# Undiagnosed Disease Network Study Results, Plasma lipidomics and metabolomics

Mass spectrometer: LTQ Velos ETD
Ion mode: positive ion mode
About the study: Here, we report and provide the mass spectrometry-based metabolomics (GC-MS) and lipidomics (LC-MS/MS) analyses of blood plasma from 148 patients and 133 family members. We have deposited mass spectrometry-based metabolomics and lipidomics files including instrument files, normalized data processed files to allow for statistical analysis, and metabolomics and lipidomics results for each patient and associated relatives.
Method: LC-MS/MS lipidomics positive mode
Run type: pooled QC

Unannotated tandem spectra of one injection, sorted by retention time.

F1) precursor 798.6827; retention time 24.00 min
739.555/35;
614.619/26;
515.367/44;
283.262/24;
282.280/21;
278.284/42;
264.269/221;
185.077/77;
184.074/1000;
146.982/24;
125.000/34

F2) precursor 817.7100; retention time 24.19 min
799.849/272;
798.904/26;
186.064/82;
185.070/250;
184.079/1000

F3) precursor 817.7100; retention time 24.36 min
799.853/250;
799.115/25;
186.062/85;
185.064/268;
184.079/1000

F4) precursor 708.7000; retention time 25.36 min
691.549/446;
690.759/1000;
690.124/196;
673.483/185;
672.550/116;
663.519/281;
651.468/95;
650.623/948;
649.369/105;
648.458/153;
632.805/354;
603.543/105;
452.458/69;
437.416/96;
411.485/178;
409.367/95;
311.337/111;
309.287/93

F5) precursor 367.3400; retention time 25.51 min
349.241/1000;
311.299/233;
307.184/403;
255.223/568;
241.211/595;
233.254/266;
227.152/286;
219.196/523;
213.167/248;
201.159/303;
187.194/296;
175.179/259;
173.156/408;
161.177/237;
159.128/738;
147.126/602;
145.120/762;
133.090/427

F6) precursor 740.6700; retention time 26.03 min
740.663/57;
723.668/129;
722.776/1000;
704.687/95;
579.571/40;
551.552/57;
550.512/43;
523.480/363;
522.524/294;
521.544/80;
495.477/62;
494.481/57;
468.450/29;
467.449/61;
466.426/52;
441.394/249;
440.417/326;
439.418/135

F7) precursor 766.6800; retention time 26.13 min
749.683/323;
748.707/124;
605.591/89;
577.567/344;
576.585/220;
549.523/411;
548.528/282;
547.568/84;
521.495/389;
520.474/374;
493.527/302;
492.465/280;
491.435/110;
469.448/839;
468.447/1000;
467.478/570;
466.433/198;
465.508/111

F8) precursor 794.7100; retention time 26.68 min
777.791/168;
776.818/244;
604.616/147;
577.587/275;
576.600/571;
575.651/187;
549.566/215;
548.551/426;
547.601/168;
522.543/190;
521.528/276;
520.518/585;
519.545/254;
497.499/334;
496.511/1000;
495.552/628;
494.549/471;
493.544/243

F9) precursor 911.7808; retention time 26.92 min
900.116/148;
870.214/162;
869.633/177;
850.766/149;
793.272/148;
791.205/144;
680.286/154;
670.509/152;
612.377/150;
475.793/154;
473.734/156;
450.473/135;
433.207/172;
393.288/161;
388.189/155;
291.233/1000;
239.255/158;
109.101/149

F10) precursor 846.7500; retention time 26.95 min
829.805/1000;
828.898/78;
811.880/134;
603.569/64;
602.561/38;
601.555/146;
600.540/92;
577.648/36;
575.527/112;
574.512/63;
573.512/139;
572.481/98;
551.521/225;
550.526/231;
549.538/198;
548.510/91;
547.516/111;
546.588/73

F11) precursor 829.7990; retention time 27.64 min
813.901/45;
812.900/66;
571.510/585;
570.773/1000;
524.574/218;
523.687/467

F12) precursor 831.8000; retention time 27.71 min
831.795/59;
814.937/141;
813.839/86;
603.599/157;
577.576/65;
575.547/231;
572.597/1000;
571.616/853;
570.645/247;
549.522/134;
525.526/337;
524.549/349;
523.567/112

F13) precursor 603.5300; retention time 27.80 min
584.578/115;
547.565/148;
546.561/369;
529.547/248;
528.563/376;
510.539/108;
340.344/159;
339.327/335;
321.319/302;
320.315/548;
319.316/430;
266.286/244;
265.317/1000;
264.331/227;
263.323/280;
247.276/227;
245.292/113;
135.166/120

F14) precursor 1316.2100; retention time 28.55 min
1299.097/312;
1298.331/680;
1297.325/244;
1281.714/318;
1269.757/493;
1267.008/1000;
1262.324/207;
1258.559/712;
1257.326/273;
1222.638/348;
1185.066/446;
1126.178/337;
995.634/641;
984.133/340;
974.699/401;
897.719/364;
750.701/304;
543.377/230

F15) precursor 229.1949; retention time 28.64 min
229.198/1000;
227.137/22;
212.156/25;
211.191/83;
201.171/537;
187.231/466;
173.150/726;
159.137/506;
149.149/128;
147.135/814;
145.085/143;
133.063/583;
121.082/346;
109.120/51;
107.133/93;
95.122/182;
79.041/16

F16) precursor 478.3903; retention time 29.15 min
469.571/196;
461.292/1000;
460.371/752;
459.552/253;
443.313/210;
442.307/126;
435.294/104;
434.386/77;
433.471/100;
421.165/176;
420.254/209;
419.227/276;
418.236/243;
417.249/105;
415.253/86;
393.278/105;
391.331/128;
347.291/73

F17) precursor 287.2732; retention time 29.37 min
259.240/148;
231.250/696;
217.215/455;
205.168/324;
203.173/606;
191.173/391;
189.158/475;
179.174/143;
177.146/264;
175.167/1000;
163.146/140;
161.167/526;
149.134/207;
147.121/254;
135.095/472;
133.100/124;
123.131/133;
95.109/181

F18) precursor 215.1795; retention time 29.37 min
197.097/86;
187.228/980;
174.118/23;
173.205/553;
169.210/34;
159.162/1000;
145.084/618;
135.135/245;
133.079/903;
131.159/114;
123.156/47;
119.156/501;
109.146/91;
107.101/223;
105.088/379;
97.130/24;
81.084/133;
59.036/28

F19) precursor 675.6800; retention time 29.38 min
370.361/47;
369.364/28;
307.220/276;
306.245/1000;
305.270/977

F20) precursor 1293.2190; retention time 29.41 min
1276.311/386;
1275.359/771;
1260.599/152;
1251.434/220;
1249.791/184;
1248.199/173;
1233.251/1000;
1208.486/149;
1205.538/281;
1177.671/160;
1093.216/367;
1074.724/255;
1064.857/177;
1058.018/146;
1040.145/217;
962.592/153;
821.806/171;
699.460/177

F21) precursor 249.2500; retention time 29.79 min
249.248/75;
231.138/116;
203.220/21;
132.157/1000;
118.130/290

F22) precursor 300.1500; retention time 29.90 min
283.182/995;
282.166/1000;
272.178/71;
265.204/79;
264.250/158;
259.031/70;
258.119/126;
255.982/92;
254.275/134;
243.200/77;
241.226/55;
240.177/235;
200.118/304;
199.009/278

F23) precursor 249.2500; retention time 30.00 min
231.158/116;
189.106/27;
132.118/1000;
118.134/262

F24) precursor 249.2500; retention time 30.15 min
231.169/122;
207.064/21;
189.097/21;
132.145/1000;
118.140/258

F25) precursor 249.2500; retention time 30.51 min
231.111/109;
203.233/20;
189.057/25;
132.102/1000;
118.082/276

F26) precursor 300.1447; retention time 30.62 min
283.200/1000;
282.122/804;
272.333/54;
265.115/92;
264.193/63;
259.102/64;
258.152/127;
257.235/61;
256.147/71;
254.163/59;
244.254/49;
243.303/41;
241.305/45;
240.150/174;
226.240/63;
225.221/79;
200.130/308;
199.032/291

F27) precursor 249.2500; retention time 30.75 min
231.129/105;
207.201/22;
203.185/23;
189.210/26;
132.137/1000;
118.150/266

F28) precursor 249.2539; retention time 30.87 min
231.145/107;
207.100/23;
203.237/22;
189.150/22;
132.114/1000;
118.120/313

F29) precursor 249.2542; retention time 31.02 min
231.139/117;
205.105/21;
189.116/29;
132.112/1000;
118.098/270

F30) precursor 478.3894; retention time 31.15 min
478.393/1000;
469.507/52;
461.302/525;
460.410/342;
443.250/121;
442.393/56;
435.210/54;
421.232/97;
420.258/90;
419.166/156;
418.227/148;
417.357/47;
393.180/53;
391.321/51;
377.255/45;
349.313/46;
293.246/42;
123.129/43

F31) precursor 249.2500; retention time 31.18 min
231.107/106;
203.236/20;
189.190/30;
132.136/1000;
118.115/275

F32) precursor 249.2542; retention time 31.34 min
231.173/119;
207.103/28;
203.185/20;
189.119/28;
132.100/1000;
118.121/278

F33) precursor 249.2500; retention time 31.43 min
231.107/131;
189.035/23;
132.073/1000;
118.095/282

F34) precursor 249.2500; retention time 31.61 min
231.167/114;
189.193/22;
132.130/1000;
118.130/269

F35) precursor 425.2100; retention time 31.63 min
408.348/274;
407.316/755;
406.447/162;
389.252/105;
381.298/115;
379.396/88;
367.260/139;
366.336/77;
365.244/1000;
351.171/100;
337.212/144;
323.324/89;
311.326/82;
295.157/217;
281.257/82;
267.160/79;
239.219/86;
237.175/116

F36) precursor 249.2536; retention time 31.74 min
231.148/120;
207.162/21;
203.226/20;
189.092/31;
132.098/1000;
118.115/287

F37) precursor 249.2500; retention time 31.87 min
231.176/126;
203.161/24;
189.141/24;
132.172/1000;
118.153/283

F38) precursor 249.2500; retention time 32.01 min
231.168/121;
132.118/1000;
118.123/277

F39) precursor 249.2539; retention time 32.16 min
231.164/117;
189.100/21;
132.123/1000;
118.122/265

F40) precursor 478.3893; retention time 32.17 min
478.384/1000;
461.341/425;
460.389/387;
459.538/126;
443.308/107;
442.390/52;
435.318/48;
432.211/40;
421.248/94;
420.389/107;
419.147/192;
418.214/106;
417.466/81;
415.389/55;
393.305/45;
391.336/43;
389.241/41;
365.260/40

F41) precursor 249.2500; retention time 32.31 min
231.151/134;
189.111/24;
132.136/1000;
118.116/273

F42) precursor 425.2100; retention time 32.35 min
408.341/266;
407.343/767;
406.446/156;
389.299/107;
383.331/83;
381.223/77;
379.306/83;
367.214/146;
366.287/79;
365.238/1000;
351.284/93;
337.234/178;
311.218/87;
295.228/186;
293.113/106;
251.231/77;
237.199/78;
123.122/82

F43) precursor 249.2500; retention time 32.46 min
231.146/124;
207.158/26;
203.182/24;
191.116/21;
189.187/23;
132.132/1000;
118.110/298

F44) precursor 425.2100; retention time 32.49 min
408.316/244;
407.311/826;
406.455/160;
389.357/97;
381.269/87;
379.262/139;
367.157/184;
365.205/1000;
351.179/97;
342.996/96;
337.173/180;
311.147/97;
295.224/224;
293.190/116;
267.047/118;
239.149/87;
237.158/90;
181.206/95

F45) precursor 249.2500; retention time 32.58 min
231.141/113;
132.107/1000;
118.132/299

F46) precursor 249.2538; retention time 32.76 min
231.220/117;
221.251/21;
203.125/22;
189.074/22;
132.123/1000;
118.115/291

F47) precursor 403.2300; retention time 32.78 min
386.216/57;
385.270/208;
384.288/63;
367.287/34;
361.158/50;
357.166/30;
345.118/34;
343.124/57;
329.129/397;
313.334/20;
284.278/333;
283.278/1000;
272.952/37;
271.166/24;
255.109/28

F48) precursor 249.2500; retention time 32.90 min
231.090/120;
207.115/25;
203.218/25;
189.117/23;
132.107/1000;
118.132/278

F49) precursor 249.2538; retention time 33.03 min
231.134/113;
203.194/20;
189.099/27;
132.127/1000;
118.115/292

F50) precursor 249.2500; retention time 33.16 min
231.152/106;
207.201/21;
203.133/28;
189.171/21;
132.141/1000;
118.134/281

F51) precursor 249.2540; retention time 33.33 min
231.208/107;
221.228/21;
207.101/23;
189.168/22;
132.153/1000;
118.140/273

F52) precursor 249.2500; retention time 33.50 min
231.150/127;
203.255/27;
189.104/20;
132.117/1000;
118.074/290

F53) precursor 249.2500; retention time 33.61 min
231.180/121;
203.244/23;
189.083/25;
132.130/1000;
118.112/294

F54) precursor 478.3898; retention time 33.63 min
478.396/1000;
469.952/44;
461.314/402;
460.405/374;
459.480/59;
443.308/147;
437.151/40;
434.302/35;
421.186/124;
420.216/75;
419.179/150;
418.255/136;
417.428/51;
416.461/35;
393.184/62;
391.368/41;
379.232/35;
365.266/38

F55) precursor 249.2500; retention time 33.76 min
231.137/116;
132.131/1000;
118.134/266

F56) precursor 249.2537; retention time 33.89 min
231.098/115;
207.068/20;
203.165/32;
189.157/37;
132.105/1000;
118.097/308
